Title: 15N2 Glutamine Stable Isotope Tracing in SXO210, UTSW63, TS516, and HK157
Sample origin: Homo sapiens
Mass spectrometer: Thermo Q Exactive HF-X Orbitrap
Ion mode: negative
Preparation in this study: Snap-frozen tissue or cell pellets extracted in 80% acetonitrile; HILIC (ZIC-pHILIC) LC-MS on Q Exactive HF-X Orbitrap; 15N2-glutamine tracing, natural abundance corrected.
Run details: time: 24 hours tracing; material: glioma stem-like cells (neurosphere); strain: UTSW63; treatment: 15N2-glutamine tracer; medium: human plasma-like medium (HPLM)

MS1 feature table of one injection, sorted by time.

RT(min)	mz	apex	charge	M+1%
7.51	261.953	5.4e4	-	-
7.51	256.991	5.1e4	-	-
7.51	305.095	5.0e4	-	-
7.51	438.984	4.2e4	-	-
7.51	307.979	4.2e4	-	-
7.51	168.043	3.9e4	-	-
7.51	162.982	3.8e4	-	-
7.51	494.123	3.8e4	-	-
7.51	147.030	3.7e4	-	-
7.51	289.995	3.7e4	-	-
7.51	399.030	3.6e4	-	-
7.51	139.007	3.3e4	-	-
7.51	336.047	3.1e4	-	-
7.53	335.049	5.8e5	1	9
7.53	224.979	1.2e5	-	-
7.53	124.015	9.3e4	-	-
7.53	251.998	8.5e4	-	-
7.53	245.979	8.4e4	-	-
7.53	198.015	7.7e4	-	-
7.53	294.991	7.6e4	-	-
7.53	247.976	6.6e4	-	-
7.53	296.988	5.2e4	-	-
7.53	321.069	4.7e4	-	-
7.53	379.028	4.3e4	-	-
7.53	214.044	4.1e4	-	-
7.53	135.045	3.7e4	-	-
7.53	226.976	3.6e4	-	-
7.53	94.982	3.5e4	-	-
7.55	211.001	2.3e5	-	-
7.55	166.013	1.5e5	-	-
7.55	271.102	1.2e5	-	-
7.55	161.045	1.0e5	-	-
7.55	210.002	9.3e4	-	-
7.55	230.016	6.2e4	-	-
7.55	307.113	4.7e4	-	-
7.57	298.114	2.6e5	-	-
7.57	180.087	8.2e4	-	-
7.57	72.009	8.0e4	-	-
7.57	203.028	7.5e4	-	-
7.57	200.054	6.9e4	-	-
7.57	182.020	5.3e4	-	-
7.57	308.116	5.2e4	-	-
7.57	96.977	5.0e4	-	-
7.57	119.037	4.9e4	-	-
7.59	176.009	2.6e5	-	-
7.59	173.957	1.2e5	-	-
7.59	178.006	7.9e4	-	-
7.59	141.048	6.8e4	-	-
7.59	169.030	5.4e4	-	-
7.59	116.928	5.4e4	-	-
7.59	197.010	3.6e4	-	-
7.61	96.970	5.9e5	-	-
7.61	239.039	8.7e4	-	-
7.61	141.020	8.4e4	-	-
7.61	176.044	7.1e4	-	-
7.61	238.910	6.0e4	-	-
7.61	155.037	5.3e4	-	-
7.61	214.018	5.1e4	-	-
7.61	262.955	4.4e4	-	-
7.61	163.061	3.6e4	-	-
7.61	121.039	3.6e4	-	-
7.61	267.027	3.3e4	-	-
7.61	244.982	3.2e4	-	-
7.63	108.902	5.4e5	-	-
7.63	119.947	4.7e5	-	-
7.63	119.059	6.2e4	-	-
7.63	316.879	6.0e4	-	-
7.63	119.011	4.7e4	-	-
7.63	110.072	4.3e4	-	-
7.63	73.041	3.4e4	-	-
7.65	252.038	1.3e5	-	-
7.65	254.035	8.5e4	-	-
7.65	96.976	5.5e4	-	-
7.65	129.030	3.8e4	-	-
7.69	284.775	2.4e5	-	-
7.69	286.772	2.0e5	-	-
7.69	170.833	1.9e5	-	-
7.69	78.919	1.7e5	-	-
7.69	268.801	1.7e5	-	-
7.69	168.836	1.4e5	-	-
7.69	282.778	1.4e5	-	-
7.69	270.798	1.2e5	-	-
7.69	298.751	1.1e5	-	-
7.69	302.746	1.1e5	-	-
7.69	224.819	1.0e5	-	-
7.69	210.842	1.0e5	-	-
7.69	80.965	9.8e4	-	-
7.69	141.020	8.3e4	-	-
7.69	212.078	4.7e4	-	-
7.70	290.088	4.7e5	-	-
7.70	380.905	4.4e5	-	-
7.70	260.917	3.6e5	-	-
7.70	318.010	2.8e5	-	-
7.70	379.908	2.6e5	-	-
7.70	150.886	2.5e5	-	-
7.70	333.915	2.5e5	-	-
7.70	288.120	2.3e5	-	-
7.70	300.748	2.3e5	-	-
7.70	231.010	2.2e5	-	-
7.70	152.883	2.1e5	-	-
7.70	226.816	1.9e5	-	-
7.70	165.040	1.9e5	-	-
7.70	282.033	1.9e5	-	-
7.70	226.016	1.9e5	-	-
7.70	80.917	1.8e5	-	-
7.70	315.854	1.7e5	-	-
7.70	313.857	1.6e5	-	-
7.70	275.935	1.6e5	-	-
7.70	326.065	1.5e5	-	-
7.70	373.812	1.5e5	-	-
7.70	389.787	1.4e5	-	-
7.70	217.048	1.4e5	-	-
7.70	297.883	1.3e5	-	-
7.70	228.013	1.2e5	-	-
7.70	371.815	1.2e5	-	-
7.70	166.860	1.2e5	-	-
7.70	172.830	1.1e5	-	-
7.70	433.896	1.1e5	-	-
7.70	171.031	1.0e5	-	-
7.70	154.880	9.8e4	-	-
7.70	155.911	9.7e4	-	-
7.70	435.893	9.5e4	-	-
7.70	375.809	8.1e4	-	-
7.70	217.023	8.0e4	-	-
7.70	357.839	7.5e4	-	-
7.70	242.790	7.5e4	-	-
7.70	257.895	7.5e4	-	-
7.70	299.880	7.3e4	-	-
7.70	248.054	6.9e4	-	-
7.70	183.004	6.1e4	-	-
7.70	169.030	5.9e4	-	-
7.70	314.725	3.8e4	-	-
7.72	94.018	3.7e5	-	-
7.72	156.043	3.2e5	-	-
7.72	165.837	2.3e5	-	-
7.72	181.015	2.2e5	-	-
7.72	112.896	2.0e5	-	-
7.72	196.074	1.7e5	-	-
7.72	146.866	1.5e5	-	-
7.72	272.089	1.4e5	-	-
7.72	196.065	1.2e5	-	-
7.72	154.065	8.9e4	-	-
7.72	228.813	7.1e4	-	-
7.72	112.897	7.1e4	-	-
7.72	157.908	6.1e4	-	-
7.72	368.992	5.5e4	-	-
7.72	190.039	4.7e4	-	-
7.74	72.943	5.4e5	-	-
7.74	311.912	4.0e5	-	-
7.74	132.886	2.7e5	-	-
7.74	288.909	2.7e5	-	-
7.74	348.888	2.1e5	-	-
7.74	396.865	2.0e5	-	-
7.74	137.940	1.8e5	-	-
7.74	163.840	1.7e5	-	-
7.74	200.951	1.7e5	-	-
7.74	440.872	1.4e5	-	-
7.74	360.011	1.1e5	-	-
7.74	144.869	1.1e5	-	-
7.74	74.940	1.0e5	-	-
7.74	142.051	8.9e4	-	-
7.74	225.014	4.2e4	-	-
7.76	291.083	5.0e5	-	-
7.76	209.934	4.7e5	-	-
7.76	406.902	4.7e5	1	17
7.76	346.891	4.6e5	-	-
7.76	174.964	4.5e5	-	-
7.76	251.945	3.9e5	-	-
7.76	234.931	3.8e5	-	-
7.76	199.954	3.0e5	-	-
7.76	199.937	2.9e5	-	-
7.76	343.994	2.6e5	-	-
7.76	133.988	2.3e5	-	-
7.76	253.941	2.2e5	-	-
7.76	224.040	2.2e5	-	-
7.76	112.999	2.1e5	-	-
7.76	211.931	2.0e5	-	-
7.76	246.057	1.7e5	-	-
7.76	168.043	1.6e5	-	-
7.76	315.041	1.5e5	-	-
7.76	233.924	1.5e5	-	-
7.76	212.928	1.5e5	-	-
7.76	92.911	1.3e5	-	-
7.76	233.934	1.1e5	-	-
7.76	315.904	9.4e4	-	-
7.76	242.961	8.9e4	-	-
7.76	150.889	8.9e4	-	-
7.76	106.981	8.4e4	-	-
7.76	108.904	8.2e4	-	-
7.76	101.058	6.2e4	-	-
7.76	78.959	4.8e4	-	-
7.78	181.038	5.3e5	-	-
7.78	125.006	5.2e5	-	-
7.78	302.928	3.9e5	-	-
7.78	306.076	3.6e5	-	-
7.78	231.018	3.5e5	-	-
7.78	285.989	3.4e5	-	-
7.78	321.966	3.0e5	-	-
7.78	328.962	3.0e5	-	-
7.78	239.924	2.8e5	-	-
7.78	159.984	2.6e5	-	-
7.78	217.036	2.4e5	-	-
7.78	434.892	2.3e5	-	-
7.78	125.004	2.2e5	-	-
7.78	215.026	2.2e5	-	-
7.78	356.915	2.2e5	-	-
7.78	215.092	2.1e5	-	-
7.78	379.135	2.0e5	-	-
7.78	111.947	1.9e5	-	-
7.78	176.961	1.8e5	-	-
7.78	224.855	1.8e5	-	-
7.78	351.976	1.8e5	-	-
7.78	381.905	1.7e5	-	-
7.78	96.015	1.7e5	-	-
7.78	173.968	1.6e5	-	-
7.78	299.965	1.5e5	-	-
7.78	183.035	1.5e5	-	-
7.78	357.915	1.4e5	-	-
7.78	278.938	1.4e5	-	-
7.78	255.898	1.4e5	-	-
7.78	402.895	1.4e5	-	-
7.78	358.912	1.3e5	-	-
7.78	136.991	1.3e5	-	-
7.78	215.038	1.3e5	-	-
7.78	277.931	1.3e5	-	-
7.78	173.056	1.3e5	-	-
7.78	309.170	1.2e5	-	-
7.78	241.921	1.1e5	-	-
7.78	334.912	1.1e5	-	-
7.78	146.046	1.1e5	-	-
7.78	92.945	1.1e5	-	-
7.78	355.918	1.1e5	-	-
7.78	698.078	1.1e5	-	-
7.78	136.891	9.3e4	-	-
7.78	251.017	8.5e4	-	-
7.78	144.030	8.1e4	-	-
7.78	300.891	7.7e4	-	-
7.78	94.942	7.5e4	-	-
7.78	152.886	7.3e4	-	-
7.78	226.953	7.1e4	-	-
7.78	168.992	6.6e4	-	-
7.78	169.030	6.2e4	-	-
7.78	142.004	6.1e4	-	-
7.78	272.003	6.0e4	-	-
7.78	167.834	6.0e4	-	-
7.78	317.851	5.9e4	-	-
7.78	191.019	5.9e4	-	-
7.78	107.025	5.8e4	-	-
7.78	140.071	5.8e4	-	-
7.78	216.970	5.5e4	-	-
7.80	405.092	4.9e5	-	-
7.80	173.082	4.0e5	-	-
7.80	318.051	2.3e5	-	-
7.80	418.000	2.1e5	-	-
7.80	224.853	2.1e5	-	-
7.80	134.894	1.9e5	-	-
7.80	293.176	1.7e5	-	-
7.80	219.032	1.4e5	-	-
7.80	344.936	1.3e5	-	-
7.80	327.181	1.1e5	-	-
7.80	205.026	1.0e5	-	-
7.80	404.892	9.7e4	-	-
7.80	460.853	7.9e4	-	-
7.80	236.105	7.1e4	-	-
7.80	476.827	7.0e4	-	-
7.80	182.969	6.9e4	-	-
7.80	418.869	6.4e4	-	-
7.80	245.114	6.2e4	-	-
7.80	159.066	6.0e4	-	-
7.80	128.037	4.9e4	-	-
7.82	132.954	5.7e5	-	-
7.82	323.037	5.1e5	-	-
7.82	466.123	2.3e5	-	-
7.82	102.019	2.1e5	-	-
7.82	292.058	1.9e5	-	-
7.82	156.998	1.2e5	-	-
7.82	576.030	1.2e5	-	-
7.82	145.057	9.6e4	-	-
7.82	146.059	9.6e4	-	-
7.82	187.097	7.4e4	-	-
7.82	391.784	7.3e4	-	-
7.82	251.032	7.0e4	-	-
7.82	86.025	5.1e4	-	-
7.84	145.093	2.4e5	-	-
7.84	156.001	1.7e5	-	-
7.84	720.060	1.4e5	-	-
7.84	268.801	7.9e4	-	-
7.84	266.803	7.0e4	-	-
7.84	101.072	6.3e4	-	-
7.86	145.029	3.4e5	-	-
7.86	129.055	1.7e5	-	-
7.86	260.979	1.1e5	-	-
7.86	598.012	7.5e4	-	-
7.86	140.986	6.3e4	-	-
7.86	254.035	5.9e4	-	-
7.86	262.976	5.8e4	-	-
7.86	145.066	5.7e4	-	-
7.86	103.040	5.4e4	-	-
7.86	256.991	4.6e4	-	-
7.86	137.035	4.6e4	-	-
7.86	119.031	4.5e4	-	-
7.86	722.057	3.4e4	-	-
7.86	239.059	3.3e4	-	-
7.88	341.108	4.2e5	1	15
7.88	662.102	2.0e5	-	-
7.88	218.994	1.8e5	-	-
7.88	252.038	1.0e5	-	-
7.88	121.944	8.5e4	-	-
7.88	141.020	6.2e4	-	-
7.88	736.034	6.2e4	-	-
7.88	138.019	6.0e4	-	-
7.88	220.991	5.2e4	-	-
7.88	404.104	4.2e4	-	-
7.88	162.982	3.6e4	-	-
7.88	208.878	3.0e4	-	-
7.90	119.947	2.7e5	-	-
7.90	313.113	2.1e5	-	-
7.90	562.035	9.8e4	-	-
7.90	183.017	7.8e4	-	-
7.90	240.976	6.6e4	-	-
7.90	249.047	6.1e4	-	-
7.90	141.048	5.5e4	-	-
7.90	269.212	3.5e4	-	-
7.90	143.021	3.4e4	-	-
7.92	167.043	2.8e5	-	-
7.92	227.065	1.4e5	-	-
7.92	230.039	1.4e5	-	-
7.92	146.966	8.9e4	-	-
7.92	112.004	4.2e4	-	-
7.92	113.061	3.2e4	-	-
7.94	316.879	9.1e4	1	24
7.94	141.020	6.7e4	-	-
7.94	116.928	6.5e4	-	-
7.94	94.963	5.0e4	-	-
7.94	241.217	4.8e4	-	-
7.94	176.983	4.6e4	-	-
7.95	116.972	4.6e5	-	-
7.95	95.980	1.1e5	-	-
7.95	238.910	7.3e4	-	-
7.95	140.986	5.8e4	-	-
7.95	171.066	5.4e4	-	-
7.95	212.874	4.4e4	-	-
7.95	94.964	4.1e4	-	-
7.95	332.853	3.8e4	-	-
7.95	237.124	3.4e4	-	-
7.95	320.913	3.0e4	-	-
7.97	189.004	2.6e5	-	-
7.97	412.031	2.5e5	-	-
7.97	118.969	1.4e5	-	-
7.97	246.981	1.0e5	-	-
7.97	471.104	9.3e4	-	-
7.97	191.002	8.4e4	-	-
7.97	127.999	7.3e4	-	-
7.97	216.023	4.7e4	-	-
7.97	278.929	4.6e4	-	-
7.97	182.020	3.5e4	-	-
7.97	344.958	3.4e4	-	-
7.97	184.938	3.3e4	-	-
7.97	440.883	3.3e4	-	-
7.97	76.959	3.2e4	-	-
7.99	114.019	1.7e5	-	-
7.99	213.049	8.1e4	-	-
7.99	220.887	7.0e4	-	-
7.99	302.947	5.5e4	-	-
7.99	222.936	5.4e4	-	-
7.99	311.109	4.7e4	-	-
7.99	302.890	4.4e4	-	-
7.99	286.916	4.4e4	-	-
7.99	180.952	4.1e4	-	-
7.99	318.876	3.7e4	-	-
8.01	232.924	5.4e5	-	-
8.01	232.979	2.6e5	-	-
8.01	243.029	2.4e5	-	-
8.01	113.035	1.8e5	-	-
8.01	288.909	1.6e5	-	-
8.01	153.028	9.3e4	-	-
8.01	292.891	7.6e4	-	-
8.01	74.962	6.8e4	-	-
8.01	204.913	6.0e4	-	-
8.01	223.020	4.6e4	-	-
8.01	335.902	4.5e4	-	-
8.01	456.857	4.4e4	-	-
8.01	310.902	4.1e4	-	-
8.01	305.011	4.0e4	-	-
8.01	80.917	3.9e4	-	-
8.01	356.898	3.9e4	-	-
8.01	328.984	3.8e4	-	-
8.01	362.906	3.8e4	-	-
8.01	101.042	3.8e4	-	-
8.01	358.880	3.5e4	-	-
8.03	286.912	3.3e5	-	-
8.03	173.957	3.1e5	-	-
8.03	76.970	2.7e5	-	-
8.03	235.953	2.5e5	-	-
8.03	336.898	1.8e5	-	-
8.03	174.954	1.7e5	-	-
8.03	242.051	1.2e5	-	-
8.03	340.924	1.0e5	-	-
8.03	262.955	9.7e4	-	-
8.03	204.970	8.8e4	-	-
